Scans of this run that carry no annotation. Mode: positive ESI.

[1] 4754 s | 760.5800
strong (>30%): 184.0257
medium (5-30%): 742.8691

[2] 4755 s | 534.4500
strong (>30%): 415.9650 474.2103 475.0724 516.4991 517.4003
medium (5-30%): 296.3711 393.4344 434.0009 447.3937 476.1809 477.0329 490.9909 492.6584 498.5356 499.4212 504.1726 515.5936 525.6440

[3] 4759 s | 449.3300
strong (>30%): 290.2472 291.2399 431.3453
medium (5-30%): 99.1340 141.0753 142.1726 289.1625 307.3610 308.2291 309.3672 389.2791 390.0569 391.3807 403.2454 406.3759 407.2733 413.3187 432.3531

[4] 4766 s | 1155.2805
strong (>30%): 460.4911 552.6006 1035.8225 1096.2161 1097.5846 1137.3552 1138.1766
medium (5-30%): 376.7019 578.5479 594.4031 623.5803 775.9097 786.7019 807.9650 891.3727 1049.1346 1068.6699 1139.2626

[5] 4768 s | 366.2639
strong (>30%): 306.3174 348.2326 349.2861
medium (5-30%): 266.2613 279.1558 280.2052 282.2574 305.1869 307.3565 308.2151 309.0896 312.3044 320.2211 322.1883 323.1526 324.2114 330.2098 331.2998

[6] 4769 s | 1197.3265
strong (>30%): 455.2607 683.5542 847.7216 850.0563 884.9191 1137.4934 1138.2389 1153.3893 1179.3922
medium (5-30%): 581.2872 798.8800 834.9268 867.7377 915.8737 1009.8688 1035.0569 1135.5970 1136.5702

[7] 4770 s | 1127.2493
strong (>30%): 1109.4590
medium (5-30%): 663.8948 667.5168 677.6742 770.6580 772.8611 788.1820 793.9391 943.9619 1003.2457 1042.6091 1063.2263 1065.2091 1067.2706 1068.1696 1091.1989 1093.3756 1110.1805

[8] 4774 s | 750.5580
strong (>30%): 707.6338
medium (5-30%): 361.3657 390.3466 412.3772 609.8056 626.6889 627.7060 652.7865 690.3940 731.9794 732.7788
weak (<5%): 364.3081 459.4634 706.5248

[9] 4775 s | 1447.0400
strong (>30%): 853.5986 854.6168 871.5919 872.5905 900.8989 1387.5059 1428.8947 1429.7014
medium (5-30%): 575.7423 576.8034 826.7227 843.7217 869.3041 889.0248 1245.4053 1324.4844 1384.7788 1402.5607

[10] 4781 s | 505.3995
strong (>30%): 487.4129
medium (5-30%): 282.2503 283.1280 320.3966 357.2213 417.2398 429.3445 431.1764 445.2685 446.1541 447.2586 462.2424 463.2929 469.3887 478.4462 488.4433 496.7278
weak (<5%): 387.3390

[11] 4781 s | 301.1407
strong (>30%): 241.1754 243.1940 255.2840 283.2296
medium (5-30%): 109.0791 159.0472 189.0609 193.9076 200.9671 211.0380 213.0634 227.2574 239.2100 253.2265 257.1759 259.1256 265.1483 284.2151

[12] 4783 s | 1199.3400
strong (>30%): 648.2173 771.5995 863.2821 887.5006 941.7040 1006.1117 1114.3982 1181.2600 1181.8909 1190.2916
medium (5-30%): 850.1270 922.0461 970.5619 984.2837 1007.4824 1064.1663 1096.3840 1139.3611

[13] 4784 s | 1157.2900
strong (>30%): 808.8423 1099.5220 1139.3954
medium (5-30%): 566.8464 596.7347 845.7535 919.7063 973.9178 995.7894 1020.9066 1057.5284 1069.8044 1071.3021 1072.5187 1080.2089 1086.9694 1097.8204 1100.1833

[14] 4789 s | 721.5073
strong (>30%): 184.0775 595.5312 661.5809 703.6720 704.6605
medium (5-30%): 580.7317 593.4423 597.6346 606.5518 636.3721 637.3699 647.6498 660.8043 662.7386 675.6111 678.9513 702.7146 705.6587

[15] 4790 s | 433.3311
strong (>30%): 140.9643 275.1497 289.1937 320.9705 322.9710 415.4402 416.3643
medium (5-30%): 85.1200 127.1165 210.9634 293.2467 307.2360 318.9819 321.9963 373.3767 375.2281 389.2825 390.3703

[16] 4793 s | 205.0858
strong (>30%): 90.0690 90.9336 121.1015 130.9927 133.8471 135.1164 158.1367 164.8941 173.0120 177.1273

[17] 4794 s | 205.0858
strong (>30%): 149.0951 187.2312
medium (5-30%): 121.1435 135.1403 141.0209 147.1513 159.0862 164.0815 188.1907
weak (<5%): 95.0216 146.1742

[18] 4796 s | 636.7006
strong (>30%): 618.8444 619.7946
medium (5-30%): 576.4194 581.3347
weak (<5%): 577.4144

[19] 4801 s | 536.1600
strong (>30%): 149.0449 281.0513 299.0618 415.0365 476.8703
medium (5-30%): 167.0554 221.0842 223.0637 239.0952 320.9196 322.9147 341.0180 344.9761 359.0286 417.8574 434.8603 451.8631 503.1073

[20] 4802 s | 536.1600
strong (>30%): 503.1595 519.1171
medium (5-30%): 281.0321 475.9747 476.9386

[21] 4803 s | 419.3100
strong (>30%): 360.8387
medium (5-30%): 117.0698 149.0233
weak (<5%): 359.8342 378.8493

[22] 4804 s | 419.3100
strong (>30%): 127.0731 275.1380 401.3468
medium (5-30%): 117.0765 149.0772 221.0970 289.2562 293.1766 297.2950 345.1664 359.2457 360.2276 361.2285 402.3405
weak (<5%): 253.2048 279.2156 363.2751 376.3045

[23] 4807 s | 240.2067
strong (>30%): 100.1310 181.1867
medium (5-30%): 164.1748 180.1433 181.9568 222.2002 223.1409
weak (<5%): 141.1767 198.2441

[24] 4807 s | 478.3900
strong (>30%): 419.8527
medium (5-30%): 304.9040 322.9149 360.8389 418.8567
weak (<5%): 437.8608

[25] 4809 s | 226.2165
strong (>30%): 166.0807 167.1157 208.1203
medium (5-30%): 86.0787 100.1371 141.1034 150.0898 155.1563 168.0506 184.0887 209.1945

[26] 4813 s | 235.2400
strong (>30%): 118.1226
medium (5-30%): 193.0201
weak (<5%): 105.0335

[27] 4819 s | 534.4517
strong (>30%): 415.9227 474.1235 475.0253 516.4017 517.4295
medium (5-30%): 296.3637 417.1689 419.6818 434.0657 447.2242 449.2660 450.2220 456.3507 476.0404 491.4140 492.4560 499.3963 525.8083

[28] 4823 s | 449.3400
strong (>30%): 142.1790 290.2215 291.2442 389.1985 431.3836
medium (5-30%): 289.1639 307.1413 308.2133 309.2806 374.4254 375.3024 387.7928 391.3868 405.4149 417.4230 432.3790 433.1832 440.6915

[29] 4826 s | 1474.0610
strong (>30%): 853.6002 854.6962 870.2917 871.7128 872.6770 881.7239 882.6287 899.6687 900.7775 1457.1499
medium (5-30%): 575.6611 604.0286 746.8022 869.0275 901.7155 1384.7389 1415.1713 1457.9230

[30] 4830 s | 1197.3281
strong (>30%): 1161.3552 1179.4537 1180.4299
medium (5-30%): 418.5042 699.8619 771.8490 796.7056 815.1974 926.0570 969.4714 1002.1333 1021.2283 1079.9756 1123.0674 1137.0883 1138.3717 1154.0315 1178.7852

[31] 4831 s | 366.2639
strong (>30%): 306.3033 348.2719 349.2653
medium (5-30%): 240.1164 266.3095 279.2397 289.2484 292.3670 304.2373 307.1416 308.1843 309.1941 321.2037 322.2684 324.1784 338.3851
weak (<5%): 226.2585 237.1917

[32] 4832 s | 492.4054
strong (>30%): 447.3606 474.4698
medium (5-30%): 404.3401 405.2892 407.3512 430.0352 431.5301 432.2512 433.1733 434.3058 435.4300 448.3874 449.2712 456.4812 462.3337 475.4637 484.1267
weak (<5%): 420.2076

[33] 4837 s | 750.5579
strong (>30%): 707.6870
medium (5-30%): 361.4356 386.9872 390.3549 412.3471 609.7512 626.6644 652.7258 690.8578 692.6454 732.5668 733.6508
weak (<5%): 676.5887

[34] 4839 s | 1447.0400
strong (>30%): 854.5575 871.5845 872.6223 1428.5968
medium (5-30%): 843.8503 844.5736 852.0021 853.7217 882.7119 899.3466 1124.9789 1146.7972 1344.2866 1351.7362 1384.6936 1386.5439 1400.8387 1429.6194

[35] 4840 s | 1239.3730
strong (>30%): 679.8293 756.8447 885.3152 893.2272 1012.1503 1079.9036 1137.8365 1181.0303 1184.4904 1196.5638 1212.3981 1222.2239
medium (5-30%): 508.3307 857.1580 1008.2682 1157.2312 1177.2549 1180.2738

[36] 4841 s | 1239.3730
strong (>30%): 1181.2988 1221.3981
medium (5-30%): 652.9691 653.7873 891.1185 897.1499 899.9652 935.9562 956.5547 1116.0775 1118.6285 1179.5952 1203.4849 1204.8281 1208.2799 1210.1494 1211.1627 1223.0223

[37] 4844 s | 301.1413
strong (>30%): 240.2535 283.1462
medium (5-30%): 187.1794 199.1890 202.1537 229.2755 239.2839 241.2104 242.0940 243.1198 245.2116 256.2618 257.1883 258.2638 259.2994 265.2488 273.2540 284.2430

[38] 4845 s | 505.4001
strong (>30%): 445.3775 487.4550 488.2790 497.1854
medium (5-30%): 280.9496 283.1002 377.3315 378.3804 417.3658 421.2253 429.9770 431.5245 443.3854 446.5431 447.2588 460.8757 463.4846 469.5223

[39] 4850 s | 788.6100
strong (>30%): 184.0972 603.6461
medium (5-30%): 185.1920 770.8508
weak (<5%): 769.9608

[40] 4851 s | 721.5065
strong (>30%): 183.9864 580.6511 595.5427 597.6292 606.6038 661.6456 703.7350 704.7914
medium (5-30%): 591.7759 631.6437 636.4390 662.5559 663.6384 667.7111 678.8806 679.6516 685.7423 702.7932

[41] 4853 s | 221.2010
strong (>30%): 203.1329
medium (5-30%): 99.0883 118.1572 129.0346 137.0098 143.1048 161.1115 162.0615 165.1749
weak (<5%): 117.0956 147.1393 149.1822 177.0851

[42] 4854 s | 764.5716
strong (>30%): 623.6871 627.7576 704.6232 721.6375 746.6957 747.7025
medium (5-30%): 495.0023 595.4543 605.6656 620.4684 663.5852 679.6750 702.3005 705.6807 706.6575 718.5520 720.4644 755.5790

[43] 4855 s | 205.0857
strong (>30%): 111.1456 149.1326

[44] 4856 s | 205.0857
strong (>30%): 149.0347 187.1986
medium (5-30%): 109.0852 134.1562 146.8226 162.0735 163.0101 164.0443 188.1408
weak (<5%): 107.0865 149.8405

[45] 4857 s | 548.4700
strong (>30%): 264.2687 548.4694
medium (5-30%): 106.8997 133.0857 164.0431 261.8660 270.0796 355.2603 415.8643 507.8905

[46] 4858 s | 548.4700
strong (>30%): 475.3235 488.2511 530.4844 531.4536
medium (5-30%): 237.1657 305.2954 417.9267 428.3519 461.1226 463.4099 471.3545 472.3463 474.0252 489.2467 490.2643 491.3460 506.5196 513.5466

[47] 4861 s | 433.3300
strong (>30%): 98.9842
medium (5-30%): 149.0233 208.9529 210.9501

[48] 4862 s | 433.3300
strong (>30%): 275.0478 289.0950 320.9744 322.9099 415.2985
medium (5-30%): 127.1447 141.1410 149.0689 211.0178 293.1311 307.1431 319.0464 321.9493 323.8600 345.2490 373.0902 390.2017 416.2854

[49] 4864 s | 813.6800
strong (>30%): 184.0082 795.8602
medium (5-30%): 606.7684 628.5874 726.7030 728.7441 754.5356
weak (<5%): 207.9953 715.7434 753.4105 755.7991

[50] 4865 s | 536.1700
strong (>30%): 149.0448 281.0511 299.0617 415.0364 476.8701
medium (5-30%): 167.0552 221.0844 223.0634 239.0946 320.9192 341.0184 344.9762 359.0286 417.8569 434.8597 451.8632 477.8736 503.1072

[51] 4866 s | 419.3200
strong (>30%): 360.8385
medium (5-30%): 117.0698 149.0231

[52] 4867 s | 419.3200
strong (>30%): 127.1164 275.0510 401.3422
medium (5-30%): 117.1034 148.9460 221.1626 289.1908 293.2967 297.2550 357.4318 359.1851 361.0761 362.0925 363.3327 377.3305 383.3430 402.3735
weak (<5%): 249.2572

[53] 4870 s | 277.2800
strong (>30%): 132.1191 146.0981
medium (5-30%): 259.1617
weak (<5%): 203.0996 217.1315 235.2845

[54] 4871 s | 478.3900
strong (>30%): 419.8524
medium (5-30%): 304.9043 322.9145 360.8387 418.8554

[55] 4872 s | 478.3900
strong (>30%): 418.1502 419.1237 420.1246 460.2949 461.3569
medium (5-30%): 337.2567 360.0243 361.0354 391.3185 404.4799 405.2845 416.3635 421.2930 433.4667 434.3602 436.4246 443.3766 469.4354

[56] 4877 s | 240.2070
strong (>30%): 100.1010 181.1610
medium (5-30%): 141.1133 198.1695 222.1554 223.1701
weak (<5%): 164.1777 180.1505

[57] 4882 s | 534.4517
strong (>30%): 415.9968 473.8500 474.9304 476.2042 516.5372 517.5458
medium (5-30%): 385.3552 393.3811 417.0410 418.7273 434.0853 458.2856 462.6844 493.1555 498.7288 499.5824 515.8777 525.2145

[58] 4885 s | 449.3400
strong (>30%): 290.1270 291.1588 389.3348 431.3117 432.3345
medium (5-30%): 85.0976 142.1812 289.2730 308.2281 309.1508 325.3025 331.2082 375.4588 391.4641 404.2930 405.3870 406.2065 407.3402

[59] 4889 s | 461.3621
strong (>30%): 141.0810 155.1386 289.1685 303.1991 307.2011 321.3021 443.2418
medium (5-30%): 99.0511 149.0476 288.2595 302.2861 387.2552 401.2140 402.2183 403.1964 415.1306 444.2755 452.9383

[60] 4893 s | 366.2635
strong (>30%): 306.1858 348.2998 349.3172
medium (5-30%): 239.1782 264.1642 278.2990 292.2055 303.1443 307.2222 308.1792 309.1304 322.3657 323.1400 324.1117 328.4077 330.2650 331.2478 338.3317

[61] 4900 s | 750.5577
strong (>30%): 707.6222
medium (5-30%): 390.4379 609.7064 626.7209 652.7295 690.2629 690.9318 692.7500 732.8064 733.6998
weak (<5%): 387.3141 412.4062 627.7385 732.1027

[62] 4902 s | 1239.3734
strong (>30%): 651.4382 902.3560 1068.3250 1096.3055 1179.2539 1209.2527 1221.4866 1222.3334
medium (5-30%): 679.7094 811.7719 864.2126 865.9960 928.9473 1053.1124 1116.5439 1177.8770 1180.2931 1189.5577

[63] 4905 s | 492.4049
strong (>30%): 432.2585 447.5340 474.3838
medium (5-30%): 416.4416 433.4218 434.5305 446.6624 448.5164 449.2410 475.4510 484.2670
weak (<5%): 404.3021 418.4836 421.2993 435.3139 450.2258 457.3955 483.4478

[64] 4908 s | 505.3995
strong (>30%): 445.2953 487.4714
medium (5-30%): 282.1635 283.1184 371.3389 429.4809 433.3615 446.2451 447.3689 459.3024 461.5533 462.3885 463.2004 469.5573 488.4459 489.3057 496.9123 497.5498

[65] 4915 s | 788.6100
strong (>30%): 184.0574 603.6536
medium (5-30%): 770.8846 771.8387
weak (<5%): 184.9547

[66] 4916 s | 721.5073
strong (>30%): 184.1842 595.5319 597.7317 661.7749 703.5161 704.7239
medium (5-30%): 580.7535 596.4717 623.7300 645.4100 660.9694 662.7048 663.7443 675.9760 676.9932 677.7169 679.6686 685.8868

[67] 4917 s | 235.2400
strong (>30%): 118.1226
medium (5-30%): 105.0334 156.9991 179.1065 193.0203 207.0800
weak (<5%): 132.9630

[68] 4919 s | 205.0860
strong (>30%): 121.1004 135.1170 149.1319 159.0796 165.8193 200.7740

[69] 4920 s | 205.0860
strong (>30%): 149.1111
medium (5-30%): 102.8915 114.1179 163.1976 177.1046
weak (<5%): 160.1872

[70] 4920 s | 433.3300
strong (>30%): 98.9842
medium (5-30%): 208.9531 210.9500 320.9196

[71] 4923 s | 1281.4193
strong (>30%): 1114.3239 1166.3334 1217.8319 1221.4208 1263.3475
medium (5-30%): 402.2101 465.6703 600.7201 650.5880 693.7174 704.6927 839.6299 1062.5613 1197.1819 1222.4093 1224.5023 1230.5657 1237.4263

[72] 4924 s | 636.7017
strong (>30%): 618.8111 619.7906
medium (5-30%): 576.4951 577.3885 581.3564
weak (<5%): 601.6517

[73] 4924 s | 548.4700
strong (>30%): 95.0860 155.1807 206.0135 210.9147 212.1138 264.2653 305.1389 312.0956 314.1503 360.8493 479.6827 507.3203

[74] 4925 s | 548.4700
strong (>30%): 475.3962 530.4197 531.4014
medium (5-30%): 237.2883 305.1741 306.2834 446.4436 461.6530 463.2952 471.6860 487.6639 488.3814 489.1766 490.4568 505.2628 513.4730 532.1432 540.3734

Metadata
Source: Homo sapiens
MS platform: LTQ Orbitrap Velos
Preparation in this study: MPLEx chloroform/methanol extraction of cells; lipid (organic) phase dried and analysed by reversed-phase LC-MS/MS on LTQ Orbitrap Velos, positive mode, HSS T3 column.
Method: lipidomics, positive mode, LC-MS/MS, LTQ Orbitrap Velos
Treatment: icMERS-CoV infection
Extract: MPLEx chloroform/methanol, lipid phase
Time: 12 h
Material: primary human airway epithelial cells
Dataset: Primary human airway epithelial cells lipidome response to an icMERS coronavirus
